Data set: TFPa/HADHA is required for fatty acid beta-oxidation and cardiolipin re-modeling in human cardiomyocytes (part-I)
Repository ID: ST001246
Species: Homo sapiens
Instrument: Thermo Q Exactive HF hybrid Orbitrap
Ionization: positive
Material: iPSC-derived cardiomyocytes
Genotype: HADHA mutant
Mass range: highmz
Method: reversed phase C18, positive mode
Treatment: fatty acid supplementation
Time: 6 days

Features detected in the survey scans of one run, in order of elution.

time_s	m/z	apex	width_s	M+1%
694	1566.2768	3.9e4	1	-
694	1494.2704	3.7e5	2	98
694	1437.5880	6.7e4	2	-
694	1452.2908	3.1e5	8	107
694	1436.1019	2.1e5	3	91
694	1437.5294	1.7e5	2	-
694	1504.2994	1.3e5	2	-
694	1436.1453	1.2e5	2	-
694	1455.2892	9.8e4	2	-
694	1442.3279	8.1e4	5	-
694	1458.3786	9.6e4	1	-
695	1433.6336	3.2e5	3	-
696	1432.0923	3.7e5	4	-
696	1878.6949	3.0e5	1	-
696	1787.1324	1.4e5	2	-
696	1419.3499	1.5e5	3	43
696	1433.1951	3.4e5	4	-
697	1877.7043	1.7e5	3	-
697	1787.6375	1.3e5	4	118
697	1432.0337	2.2e5	2	-
697	1546.4901	2.0e5	3	-
697	1572.5050	1.2e5	1	-
697	1446.3291	1.8e5	2	-
697	1417.6081	1.8e5	2	-
697	1447.3507	1.7e5	2	-
697	1788.1485	1.6e5	3	-
697	1430.3715	1.5e5	4	-
697	1571.5018	6.6e4	1	-
697	1437.1037	2.2e5	3	-
697	1545.4810	1.5e5	3	-
697	1547.4931	1.4e5	2	-
698	1798.4837	1.4e5	3	-
698	1797.4783	2.0e5	3	-
698	1433.5349	1.7e5	2	-
698	1416.5926	1.5e5	1	-
698	1800.4873	9.9e4	3	-
698	1368.4319	9.7e4	1	-
699	1405.3412	1.7e5	2	122
699	1799.4858	1.2e5	1	-
699	1522.2992	1.1e5	2	41
699	1603.4813	3.6e4	3	-
699	1494.2695	4.0e5	2	114
699	1550.4408	2.8e5	4	114
699	1576.4583	2.6e5	3	120
699	1454.2924	2.2e5	2	-
699	1795.4907	1.4e5	2	133
699	1437.1471	1.1e5	2	-
699	1504.2997	9.7e4	3	-
699	1613.1908	4.1e4	2	-
699	1505.3038	1.6e5	2	45
700	1521.2912	7.4e4	2	-
700	1611.1851	4.0e4	1	89
700	1579.4664	8.8e4	2	-
701	1410.3030	6.3e4	3	135
704	1450.3315	2.4e5	4	105
704	1445.3760	8.5e4	4	104
706	1452.3442	1.3e5	5	51
706	1672.5184	3.6e4	3	120
707	1441.3469	9.8e4	4	38
707	1646.5026	3.9e4	4	124
708	1869.5101	4.8e4	3	138
712	1212.9921	4.9e4	3	85
712	1217.9475	4.6e4	3	83
715	1606.5062	3.4e4	2	100
715	1492.3807	1.2e5	2	106
715	1464.3476	7.2e4	3	120
715	1487.4257	4.9e4	2	102
715	1286.0819	3.9e4	2	22
715	1290.0325	9.2e4	2	33
716	1283.0711	2.6e5	3	96
716	1288.0253	1.9e5	2	95
716	1461.4078	4.4e4	2	89
716	1466.3622	1.2e5	2	89
716	1439.3368	3.6e4	3	-
717	1440.3466	5.7e4	2	87
717	1438.3315	3.5e4	3	-
719	1489.2239	1.1e5	2	110
719	1241.0240	1.1e5	2	86
719	1515.2394	8.2e4	2	106
719	1463.2087	6.8e4	2	103
719	1494.1721	4.6e4	2	104
719	1245.9751	4.9e4	2	85
723	1351.1333	3.4e5	2	102
723	1365.1486	1.2e5	2	107
723	1264.0287	4.9e4	2	124
723	1308.0661	4.6e4	2	113
723	1224.9299	3.6e4	13	100
723	1203.0842	3.3e4	4	86
724	1517.2539	5.2e4	2	126
724	1201.0857	4.4e4	2	-
724	1491.2396	3.5e4	2	109
728	1261.1757	1.1e5	2	98
728	1225.1068	4.5e4	4	-
729	1334.2723	5.0e4	2	-
729	1290.1983	3.9e4	2	-
729	1226.1107	3.8e4	4	-
729	1326.1020	1.2e5	2	96
729	1268.1398	3.3e5	2	108
729	1246.1619	1.0e5	2	98
729	1284.1159	6.1e4	2	91
